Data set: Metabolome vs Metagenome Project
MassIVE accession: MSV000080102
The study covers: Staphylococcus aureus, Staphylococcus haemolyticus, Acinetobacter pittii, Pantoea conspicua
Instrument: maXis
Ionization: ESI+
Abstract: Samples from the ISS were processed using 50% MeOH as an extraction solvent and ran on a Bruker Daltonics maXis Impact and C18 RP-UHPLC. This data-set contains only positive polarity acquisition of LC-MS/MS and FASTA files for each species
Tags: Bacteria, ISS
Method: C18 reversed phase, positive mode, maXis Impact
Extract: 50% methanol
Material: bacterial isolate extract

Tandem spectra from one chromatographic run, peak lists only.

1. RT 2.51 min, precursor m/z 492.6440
mass <- c(84.038, 84.072, 86.089, 102.045, 115.077, 120.033, 120.070, 129.090, 130.037, 134.048, 136.049, 148.047, 150.052, 152.058, 153.063, 155.069, 166.057, 168.050, 171.061, 180.073, 195.059, 196.044, 214.052, 241.063, 259.070, 260.052, 277.078, 299.098, 300.101, 317.108)
rel <- c(620, 490, 408, 864, 413, 883, 862, 1023, 2111, 990, 493, 1602, 579, 1713, 709, 663, 2507, 1302, 706, 727, 452, 439, 999, 771, 822, 591, 661, 10000, 2307, 1434)

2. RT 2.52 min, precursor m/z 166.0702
mass <- c(50.954, 60.904, 69.976, 77.033, 78.036, 81.037, 81.061, 82.023, 84.952, 91.046, 92.040, 93.061, 94.053, 103.006, 103.044, 104.048, 105.053, 106.055, 107.049, 112.989, 117.045, 118.048, 120.069, 121.008, 121.070, 121.096, 122.076, 124.056, 131.034, 132.070, 135.084, 137.094, 139.109, 144.955, 146.044, 154.059)
rel <- c(444, 564, 581, 581, 479, 573, 521, 598, 1564, 2333, 675, 1453, 598, 513, 4351, 1256, 1025, 564, 461, 461, 479, 513, 10000, 684, 931, 555, 1171, 538, 1564, 470, 649, 538, 760, 547, 487, 598)

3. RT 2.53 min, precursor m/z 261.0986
mass <- c(84.074, 86.052, 86.089, 91.047, 103.044, 104.045, 120.069, 121.073, 152.044, 160.096, 170.053, 170.080, 172.063, 178.082, 187.106, 197.085, 215.100)
rel <- c(480, 1012, 887, 469, 1294, 836, 10000, 645, 403, 1376, 2388, 869, 407, 403, 1804, 403, 674)

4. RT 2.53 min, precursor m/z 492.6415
mass <- c(84.036, 102.045, 110.060, 120.032, 127.074, 129.091, 130.036, 134.047, 148.046, 150.052, 152.056, 155.067, 166.056, 168.050, 180.071, 196.042, 214.051, 241.061, 259.068, 260.053, 277.074, 299.097, 300.100, 317.106)
rel <- c(558, 925, 439, 991, 420, 513, 1479, 881, 1262, 544, 1714, 442, 2410, 1571, 723, 613, 945, 537, 617, 425, 526, 10000, 1182, 1042)

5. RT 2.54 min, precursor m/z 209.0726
mass <- c(91.044, 93.061, 103.044, 104.046, 120.069, 121.073)
rel <- c(486, 795, 3862, 522, 10000, 1134)

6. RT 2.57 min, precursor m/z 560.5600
mass <- c(84.074, 102.045, 115.075, 120.069, 127.038, 127.075, 129.090, 130.038, 136.050, 141.052, 143.068, 148.047, 149.055, 155.067, 159.063, 169.117, 171.060, 183.061, 183.133, 187.055, 189.070, 197.109, 199.054, 200.084, 216.114, 217.062, 226.098, 240.113, 241.056, 245.054, 276.129, 300.099, 371.200, 383.165, 403.109, 546.230)
rel <- c(1418, 1721, 1656, 2028, 1010, 1414, 10000, 1487, 1653, 2155, 992, 1057, 1005, 1716, 1862, 2091, 1103, 1064, 1210, 2466, 1035, 1746, 1005, 1167, 2006, 1248, 1661, 1005, 861, 1508, 1354, 894, 1048, 1069, 1018, 916)

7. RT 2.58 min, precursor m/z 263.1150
mass <- c(84.039, 84.073, 86.089, 91.046, 93.058, 95.032, 103.044, 109.961, 110.064, 114.046, 114.997, 119.881, 120.069, 121.037, 121.073, 130.077, 136.920, 136.990, 141.007, 147.057, 148.064, 152.047, 152.998, 153.036, 159.018, 160.012, 170.991, 177.027, 186.067, 195.038, 212.092, 217.107, 224.055, 239.052, 242.079, 263.115)
rel <- c(672, 636, 908, 817, 654, 654, 3225, 599, 963, 699, 627, 627, 10000, 609, 826, 627, 618, 681, 1671, 654, 609, 627, 690, 618, 1099, 618, 636, 836, 654, 663, 618, 800, 618, 609, 618, 1553)

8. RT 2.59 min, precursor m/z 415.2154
mass <- c(84.037, 84.072, 86.088, 110.061, 115.075, 116.059, 120.069, 127.072, 129.089, 130.042, 143.067, 143.105, 153.052, 155.068, 155.104, 159.060, 159.098, 167.067, 171.059, 173.075, 173.112, 174.117, 183.096, 184.100, 187.056, 187.092, 201.105, 202.108, 215.119, 226.096, 226.137, 240.118, 245.073, 251.088, 282.154, 300.166)
rel <- c(562, 801, 4216, 1582, 983, 10000, 1331, 1423, 3096, 651, 902, 781, 870, 1080, 1080, 1230, 4248, 663, 1364, 611, 5312, 635, 6621, 805, 1242, 1610, 7656, 1048, 2476, 623, 579, 595, 671, 643, 2269, 720)

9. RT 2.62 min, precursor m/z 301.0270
mass <- c(84.066, 91.039, 97.953, 103.037, 110.052, 110.082, 110.957, 120.064, 121.065, 129.084, 130.042, 134.038, 141.001, 142.000, 144.078, 153.091, 159.008, 166.045, 167.034, 170.023, 174.977, 177.016, 180.078, 183.030, 191.084, 192.986, 195.025, 210.998, 211.055, 213.057, 215.996, 239.046, 240.048, 261.060, 283.063, 301.026)
rel <- c(1510, 979, 1311, 1121, 1337, 1469, 1245, 1170, 955, 1726, 988, 979, 6167, 1121, 913, 1204, 7363, 1842, 1453, 930, 1320, 10000, 971, 1220, 913, 2788, 5596, 1195, 2646, 913, 1584, 1071, 1187, 946, 1311, 3013)

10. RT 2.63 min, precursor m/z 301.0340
mass <- c(84.071, 97.956, 97.975, 109.978, 110.054, 120.064, 129.088, 130.029, 130.078, 136.067, 138.036, 139.999, 141.003, 144.067, 145.039, 159.012, 166.048, 168.041, 169.054, 174.982, 177.020, 182.057, 185.047, 192.990, 195.028, 197.995, 210.997, 211.058, 213.039, 216.005, 217.004, 225.993, 261.067, 266.042, 283.070, 301.032)
rel <- c(2010, 1595, 1539, 1595, 2067, 2274, 2400, 1816, 1844, 1622, 2913, 1470, 9170, 1526, 1484, 10000, 1415, 1373, 2289, 2080, 9863, 1803, 1511, 3801, 6436, 4604, 1470, 3369, 1359, 3149, 1539, 1345, 1831, 1873, 2622, 9194)

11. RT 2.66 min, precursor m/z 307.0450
mass <- c(81.032, 84.068, 92.035, 93.021, 95.047, 96.056, 108.030, 110.058, 120.028, 121.033, 122.054, 123.063, 124.070, 129.085, 136.021, 136.056, 137.028, 138.037, 141.003, 148.031, 149.031, 152.062, 158.991, 176.998, 183.981, 184.989, 186.009, 186.984, 195.010, 204.017, 205.015, 212.077, 213.087, 241.077, 242.079, 307.045)
rel <- c(1046, 1105, 1078, 2328, 1875, 2305, 1960, 1082, 7061, 965, 1536, 9736, 10000, 752, 3357, 629, 720, 856, 1046, 3364, 698, 688, 1232, 1812, 5195, 761, 5410, 793, 1078, 6509, 752, 983, 3569, 8628, 1689, 6846)

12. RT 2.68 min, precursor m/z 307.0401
mass <- c(84.032, 84.070, 92.035, 93.019, 95.045, 96.054, 105.055, 108.028, 110.054, 119.031, 120.026, 122.054, 123.060, 124.068, 125.051, 125.072, 129.083, 136.019, 136.055, 146.070, 148.029, 158.969, 158.988, 159.011, 176.995, 183.978, 186.005, 195.022, 204.013, 205.015, 213.082, 214.068, 214.088, 241.072, 242.077, 307.040)
rel <- c(1002, 861, 1555, 3130, 831, 2888, 848, 3105, 1591, 1137, 5244, 1721, 8242, 10000, 854, 966, 1290, 2839, 848, 760, 1980, 731, 1296, 901, 2286, 4880, 4810, 1149, 6777, 1226, 3140, 843, 1226, 6450, 1167, 7788)

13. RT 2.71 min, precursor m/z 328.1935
mass <- c(84.073, 86.086, 103.045, 110.059, 115.074, 116.061, 120.070, 121.065, 124.068, 129.091, 130.076, 132.088, 136.062, 137.057, 139.004, 146.047, 147.873, 152.055, 153.091, 154.139, 155.069, 169.119, 170.121, 183.132, 195.129, 197.111, 198.062, 198.115, 209.114, 231.148, 232.079, 236.117, 267.075, 272.144, 273.096, 319.099)
rel <- c(1364, 1122, 858, 689, 909, 1232, 961, 762, 784, 1561, 762, 1466, 1356, 784, 1151, 748, 740, 696, 865, 828, 946, 10000, 1722, 689, 733, 2727, 1239, 1107, 733, 2375, 792, 733, 696, 858, 762, 799)

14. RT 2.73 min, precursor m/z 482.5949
mass <- c(84.073, 86.088, 110.062, 115.075, 120.069, 129.041, 129.091, 136.050, 139.077, 141.090, 142.073, 143.068, 143.106, 148.046, 155.066, 165.088, 169.085, 169.117, 171.061, 171.099, 177.084, 187.090, 189.069, 195.064, 196.095, 197.083, 217.063, 244.111, 268.110, 269.137, 277.135, 300.090, 305.082, 336.106, 408.138, 427.994)
rel <- c(1438, 2357, 2549, 4541, 2512, 1863, 4490, 10000, 1707, 2036, 1638, 2357, 2209, 1759, 2964, 1395, 1611, 1300, 4592, 1283, 1689, 1412, 4011, 1317, 1222, 1309, 1533, 2253, 1230, 1265, 1387, 1222, 1421, 1317, 1222, 1196)

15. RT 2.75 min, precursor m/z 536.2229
mass <- c(86.053, 86.089, 102.047, 104.040, 115.076, 120.069, 126.044, 127.074, 129.090, 130.039, 132.054, 136.062, 138.042, 141.089, 143.069, 155.068, 156.068, 157.121, 167.066, 168.051, 169.118, 171.062, 185.113, 186.109, 189.071, 193.081, 197.078, 199.090, 201.107, 217.102, 226.097, 240.115, 242.127, 244.109, 264.110, 377.184)
rel <- c(2852, 8936, 2837, 2747, 3811, 4712, 3826, 9824, 10000, 2925, 5923, 8745, 7622, 3943, 4785, 5039, 2452, 5762, 2452, 4963, 3176, 7295, 6782, 5537, 5894, 5112, 3870, 2571, 4194, 5420, 2822, 4519, 7681, 3738, 3147, 3086)

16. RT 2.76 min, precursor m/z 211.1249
mass <- c(86.088, 97.028, 98.050, 112.015, 114.080, 126.068, 127.074, 137.058, 138.114, 153.051, 154.059, 155.063, 155.140, 166.108, 167.044, 183.132, 184.134, 185.055, 194.100, 211.124)
rel <- c(1351, 439, 1578, 665, 1357, 567, 569, 640, 3748, 1461, 10000, 1824, 635, 718, 522, 2335, 403, 511, 775, 3655)

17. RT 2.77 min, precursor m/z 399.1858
mass <- c(84.073, 86.087, 110.061, 111.082, 115.075, 116.059, 120.069, 126.080, 127.077, 129.089, 130.093, 136.064, 137.093, 143.068, 143.105, 151.073, 154.068, 155.068, 169.117, 171.097, 175.102, 183.095, 198.071, 199.056, 199.089, 201.105, 210.139, 211.124, 227.082, 228.086, 228.149, 245.091, 256.141, 284.167, 309.159, 341.152)
rel <- c(1437, 939, 1313, 612, 939, 1479, 773, 859, 901, 10000, 671, 718, 990, 1075, 1033, 667, 859, 769, 578, 1887, 663, 1063, 671, 574, 2893, 1721, 578, 1377, 3264, 744, 931, 2065, 773, 1139, 637, 633)

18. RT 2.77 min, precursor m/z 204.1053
mass <- c(84.077, 94.032, 96.050, 109.037, 112.099, 118.054, 119.024, 120.025, 120.068, 129.038, 136.049, 137.033, 137.051, 142.055, 144.030, 148.049, 160.060, 165.123, 174.981, 188.076, 204.104)
rel <- c(574, 463, 441, 656, 414, 739, 5190, 408, 408, 414, 10000, 993, 1743, 436, 679, 2135, 756, 535, 491, 408, 612)

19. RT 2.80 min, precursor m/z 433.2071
mass <- c(86.084, 101.057, 129.084, 142.104, 187.120, 188.122, 215.110, 219.105)
rel <- c(1584, 621, 624, 1109, 10000, 1068, 1812, 1148)

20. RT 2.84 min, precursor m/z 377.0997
mass <- c(110.058, 116.056, 120.066, 121.068, 129.086, 130.049, 136.059, 141.085, 170.039, 171.058, 172.066, 198.044, 200.058, 216.051, 235.078, 243.059, 244.062, 359.088, 377.100)
rel <- c(471, 767, 3088, 607, 535, 473, 715, 557, 549, 417, 2319, 524, 580, 1160, 1024, 10000, 864, 569, 1998)

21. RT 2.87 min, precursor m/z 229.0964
mass <- c(77.030, 86.088, 96.073, 98.015, 105.060, 106.065, 108.039, 122.073, 125.001, 130.017, 131.055, 132.054, 140.986, 142.040, 144.040, 153.007, 153.037, 156.064, 157.033, 157.094, 162.071, 166.025, 166.994, 167.051, 167.102, 170.048, 170.992, 172.056, 181.055, 184.064, 186.040, 189.027, 197.089, 199.066, 224.026, 227.062)
rel <- c(743, 2327, 706, 10000, 3528, 953, 718, 779, 706, 755, 879, 730, 730, 755, 767, 730, 718, 718, 779, 779, 743, 916, 706, 928, 1064, 730, 718, 779, 804, 1225, 767, 743, 879, 743, 928, 718)

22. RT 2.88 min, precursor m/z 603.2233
mass <- c(84.035, 84.072, 86.052, 86.087, 102.044, 110.062, 115.075, 120.069, 127.076, 129.091, 130.036, 143.066, 147.062, 155.067, 167.064, 169.082, 169.117, 171.060, 181.078, 183.131, 184.134, 186.109, 187.053, 189.069, 211.124, 219.059, 226.094, 226.134, 227.083, 242.091, 244.109, 263.115, 344.093, 355.129, 357.178, 368.153)
rel <- c(2278, 2891, 2769, 2573, 3022, 3933, 2554, 2104, 3984, 9849, 2922, 3381, 6709, 6333, 2278, 2257, 2043, 10000, 2278, 9795, 3545, 1849, 1880, 3657, 4045, 2175, 2717, 2615, 2012, 2124, 2625, 2053, 1992, 1880, 3840, 1930)

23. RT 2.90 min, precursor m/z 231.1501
mass <- c(71.973, 81.006, 83.053, 84.070, 86.089, 87.093, 96.070, 98.016, 98.062, 107.044, 110.085, 110.929, 112.035, 115.040, 125.037, 128.022, 132.074, 139.991, 143.056, 151.003, 157.999, 167.050, 168.053, 173.102, 174.074, 181.969, 183.083, 184.035, 187.013, 187.968, 188.102, 189.074, 195.057, 214.059, 217.049, 229.113)
rel <- c(823, 887, 1234, 745, 10000, 2172, 823, 5347, 900, 1144, 1388, 848, 784, 784, 925, 810, 861, 887, 1118, 900, 771, 1208, 990, 1144, 784, 925, 836, 784, 784, 836, 810, 990, 758, 912, 874, 1569)

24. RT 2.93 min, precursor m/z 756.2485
mass <- c(102.045, 120.070, 127.074, 129.090, 147.058, 148.048, 155.066, 169.081, 169.116, 171.059, 173.112, 189.069, 197.106, 198.068, 201.105, 205.066, 211.085, 226.097, 244.107, 248.115, 263.113, 268.106, 286.107, 311.144, 345.108, 356.076, 383.184, 412.171, 457.216, 458.181, 494.226, 546.239, 584.245, 658.276, 753.314, 754.307)
rel <- c(2493, 3027, 2439, 6836, 2466, 2986, 3945, 2834, 2864, 10000, 3411, 6260, 2617, 3999, 5493, 2343, 2301, 5752, 3206, 2439, 3096, 2301, 2549, 2686, 5396, 3369, 2561, 2520, 2549, 8657, 3232, 2343, 2905, 8125, 2466, 4275)

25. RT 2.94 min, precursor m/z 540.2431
mass <- c(84.036, 86.051, 102.045, 110.062, 115.076, 120.068, 127.074, 129.089, 136.065, 143.068, 143.103, 155.067, 157.081, 159.067, 169.114, 171.060, 183.097, 185.076, 186.105, 187.055, 209.072, 211.125, 212.120, 224.082, 226.099, 229.098, 240.113, 242.091, 256.144, 284.133, 285.131, 294.124, 298.127, 313.110, 327.172, 363.667)
rel <- c(1471, 1345, 2091, 2129, 1737, 1967, 2595, 5981, 1663, 3430, 2018, 3135, 2062, 1677, 1404, 10000, 1338, 2505, 1360, 1500, 2129, 2957, 1611, 1271, 1700, 1331, 1345, 4102, 1249, 1677, 1404, 1271, 1722, 1331, 3613, 1670)

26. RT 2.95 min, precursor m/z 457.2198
mass <- c(84.035, 102.044, 120.069, 132.089, 169.117, 170.120, 181.079, 182.082, 188.052, 197.109, 199.088, 200.090, 209.071, 210.073, 227.079, 231.146, 280.138, 328.190)
rel <- c(415, 743, 523, 419, 5820, 605, 10000, 847, 1002, 1680, 4045, 521, 8218, 828, 1874, 2656, 1497, 915)

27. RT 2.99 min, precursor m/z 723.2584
mass <- c(86.087, 129.089, 141.086, 148.045, 155.065, 169.081, 169.117, 171.059, 183.131, 189.068, 197.109, 198.110, 211.123, 280.136, 310.182, 316.119, 351.204, 378.104, 379.194, 380.198, 429.191, 450.263, 477.161, 478.252, 479.257, 526.232, 527.236, 548.228, 576.221, 607.285, 624.198, 625.204, 625.290, 626.291, 627.293, 723.259)
rel <- c(948, 1367, 784, 967, 864, 1071, 2483, 1019, 2727, 939, 8042, 864, 1426, 2336, 2120, 1481, 2186, 1283, 6963, 1659, 2102, 1158, 1631, 2549, 1212, 6704, 1963, 798, 1026, 817, 3159, 1367, 6616, 2427, 753, 10000)

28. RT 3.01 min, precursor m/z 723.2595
mass <- c(86.088, 126.041, 127.073, 129.090, 141.087, 143.066, 148.046, 155.065, 169.081, 169.117, 171.060, 183.130, 189.068, 197.109, 198.110, 211.125, 280.139, 310.182, 316.118, 351.205, 379.194, 380.196, 429.193, 450.261, 477.161, 478.254, 526.235, 527.237, 576.226, 624.199, 625.203, 625.292, 626.295, 643.299, 721.315, 723.261)
rel <- c(1362, 779, 830, 1200, 740, 774, 1373, 1239, 833, 3567, 1929, 2874, 872, 7002, 768, 1321, 2234, 1401, 1365, 1613, 6846, 1189, 1755, 1466, 942, 1736, 5269, 1340, 1015, 3049, 1163, 4712, 2153, 897, 855, 10000)

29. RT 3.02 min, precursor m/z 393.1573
mass <- c(84.072, 86.087, 110.061, 112.074, 115.075, 116.060, 120.068, 122.087, 127.071, 129.089, 146.044, 155.099, 157.068, 166.074, 167.076, 170.042, 175.100, 188.050, 195.092, 197.145, 201.088, 201.104, 205.075, 209.071, 221.071, 222.099, 223.102, 240.111, 245.055, 250.131, 278.120, 309.156, 369.138, 370.141, 371.202, 391.153)
rel <- c(1873, 2057, 1750, 1433, 1545, 1873, 10000, 1678, 1699, 7402, 2078, 1494, 1566, 2190, 1555, 1658, 1699, 3235, 2355, 1576, 2488, 1893, 2825, 1566, 2119, 2222, 1525, 2426, 1730, 2426, 1433, 1730, 2159, 1730, 1392, 1678)

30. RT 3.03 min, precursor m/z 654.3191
mass <- c(84.074, 86.052, 86.087, 102.045, 116.060, 120.068, 127.074, 129.091, 143.068, 143.106, 155.068, 171.061, 183.133, 189.072, 197.147, 201.104, 216.116, 217.099, 226.100, 226.132, 229.136, 240.111, 268.109, 309.127, 311.138, 327.136, 398.204, 408.187, 426.194, 427.196, 440.211, 441.214, 511.279, 539.269, 540.271, 654.319)
rel <- c(2334, 2727, 2294, 1860, 2341, 3079, 3022, 8926, 2686, 1708, 3962, 5083, 2117, 1732, 3145, 1685, 1685, 4202, 2374, 2004, 1685, 1644, 2125, 2629, 1611, 4907, 4980, 5371, 8589, 3135, 3914, 1724, 5259, 10000, 2903, 4434)

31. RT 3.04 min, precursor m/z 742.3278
mass <- c(86.052, 86.087, 110.062, 120.069, 127.074, 129.090, 136.061, 141.088, 155.069, 169.119, 171.063, 183.131, 187.053, 189.071, 197.112, 244.073, 244.109, 254.126, 255.042, 256.105, 268.107, 284.099, 286.076, 300.092, 355.164, 383.159, 384.160, 397.171, 398.172, 496.230, 497.233, 511.133, 595.290, 643.271, 647.281, 742.332)
rel <- c(1572, 2859, 2169, 2991, 2146, 4688, 1556, 1588, 2756, 2642, 2983, 1588, 2068, 2487, 2773, 1519, 2432, 2084, 1681, 1549, 1542, 6338, 1433, 1611, 1836, 6206, 1464, 3191, 1503, 3679, 1426, 1433, 2842, 2827, 2037, 10000)

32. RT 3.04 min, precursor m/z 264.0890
mass <- c(120.070, 216.050, 217.057, 218.062, 219.072, 220.074, 235.065, 244.064, 249.069, 262.074, 264.087)
rel <- c(1086, 735, 7598, 2372, 2866, 762, 834, 503, 482, 10000, 1416)

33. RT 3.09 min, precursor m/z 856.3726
mass <- c(155.069, 186.109, 214.101, 247.110, 256.109, 284.102, 285.106, 369.183, 370.186, 397.177, 398.179, 468.243, 496.238, 497.197, 497.240, 610.268, 611.269, 643.278, 644.282, 645.285, 709.333, 710.331, 856.371)
rel <- c(1263, 1204, 798, 467, 424, 5913, 1127, 1744, 573, 5464, 1218, 680, 2163, 636, 604, 1271, 600, 10000, 3003, 612, 864, 407, 3062)

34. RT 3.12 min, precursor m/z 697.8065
mass <- c(84.072, 86.088, 110.062, 127.076, 129.091, 147.101, 155.067, 171.062, 171.098, 173.078, 181.083, 183.132, 189.071, 199.088, 211.126, 217.099, 244.110, 259.106, 267.086, 276.131, 286.115, 305.111, 312.164, 314.145, 318.136, 323.119, 389.203, 395.132, 452.149, 453.151, 508.206, 528.258, 580.195, 581.199, 693.271, 697.808)
rel <- c(1462, 2039, 2559, 1097, 10000, 1016, 2347, 2311, 1094, 1083, 1034, 1615, 1581, 1090, 1755, 2549, 1034, 1354, 1455, 6094, 1335, 1414, 2233, 1388, 1295, 3003, 1038, 1124, 3167, 1071, 997, 1224, 3259, 1361, 2113, 3694)

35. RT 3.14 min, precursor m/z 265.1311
mass <- c(80.032, 84.074, 93.063, 94.066, 95.054, 103.045, 108.039, 118.058, 120.070, 121.072, 131.039, 136.051, 143.057, 144.069, 146.043, 149.048, 154.927, 166.070, 169.078, 175.045, 180.030, 182.029, 203.974, 206.000, 214.020, 218.058, 219.071, 220.082, 221.078, 221.105, 225.058, 229.117, 236.123, 252.072, 263.080)
rel <- c(519, 782, 424, 471, 406, 2207, 459, 447, 10000, 847, 525, 442, 495, 2083, 740, 901, 471, 1504, 412, 489, 435, 447, 406, 447, 442, 567, 543, 531, 615, 591, 483, 442, 424, 793, 734)

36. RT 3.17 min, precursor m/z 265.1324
mass <- c(110.061, 120.071, 154.051, 155.058, 181.061, 182.066, 183.026, 236.012)
rel <- c(549, 2744, 2075, 607, 10000, 817, 594, 491)

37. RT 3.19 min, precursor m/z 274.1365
mass <- c(71.044, 84.068, 86.085, 91.040, 92.046, 97.055, 98.046, 98.976, 99.049, 107.038, 110.058, 115.070, 116.072, 139.029, 141.077, 143.061, 149.971, 150.049, 158.035, 159.067, 169.107, 176.018, 183.075, 183.118, 189.052, 192.992, 193.019, 209.076, 211.116, 211.984, 212.112, 220.034, 231.135, 239.980, 258.087, 259.086)
rel <- c(453, 689, 1017, 3635, 551, 492, 1057, 505, 499, 532, 748, 10000, 715, 479, 696, 1909, 479, 584, 558, 1037, 709, 486, 794, 656, 453, 453, 472, 453, 453, 643, 545, 486, 682, 1063, 492, 472)

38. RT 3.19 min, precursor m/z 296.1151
mass <- c(82.051, 93.030, 96.066, 109.976, 120.063, 129.984, 134.076, 136.056, 136.983, 140.049, 147.018, 147.086, 159.020, 160.024, 165.073, 167.027, 169.060, 170.037, 177.070, 181.051, 182.064, 183.047, 184.008, 184.039, 196.978, 198.022, 209.142, 227.111, 233.090, 247.012, 253.057, 253.116, 279.102, 285.155, 288.171, 296.115)
rel <- c(1876, 2019, 2732, 1805, 6699, 1805, 2042, 2637, 1924, 4275, 1805, 2637, 2969, 1781, 1829, 1876, 2162, 1924, 2566, 2423, 2637, 10000, 1829, 2494, 1758, 1924, 1805, 2303, 1781, 2280, 1781, 2969, 1853, 2517, 1805, 9121)

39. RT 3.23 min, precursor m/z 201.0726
mass <- c(86.984, 89.028, 91.042, 94.051, 103.038, 112.094, 115.037, 117.040, 118.045, 120.037, 128.024, 129.129, 130.046, 131.054, 132.062, 133.065, 135.038, 138.004, 140.031, 142.045, 143.050, 147.066, 151.066, 153.051, 158.060, 159.068, 160.029, 160.055, 160.071, 161.057, 163.106, 169.052, 171.063, 181.051, 184.088, 199.089)
rel <- c(606, 545, 684, 701, 1350, 1091, 4570, 4077, 1428, 649, 580, 658, 5620, 1004, 10000, 2251, 788, 615, 701, 4529, 2900, 589, 667, 615, 2078, 7739, 641, 1100, 2788, 571, 589, 1134, 995, 641, 554, 598)

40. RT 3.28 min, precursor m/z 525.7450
mass <- c(86.062, 86.097, 110.071, 116.070, 120.082, 127.086, 129.103, 136.079, 142.051, 148.063, 155.083, 155.119, 157.062, 159.095, 169.098, 171.078, 175.074, 183.151, 189.087, 198.130, 201.124, 203.069, 211.147, 212.106, 225.051, 240.140, 244.131, 254.115, 270.148, 284.125, 309.161, 314.097, 399.115, 416.143, 416.230, 524.237)
rel <- c(2786, 7383, 4392, 3215, 7065, 4224, 8208, 7046, 2747, 4299, 4167, 3757, 10000, 2915, 3457, 6562, 6616, 7363, 3420, 4749, 2803, 5908, 4636, 5737, 3569, 2915, 2842, 2898, 2766, 4075, 5142, 2766, 3401, 3982, 4019, 6787)
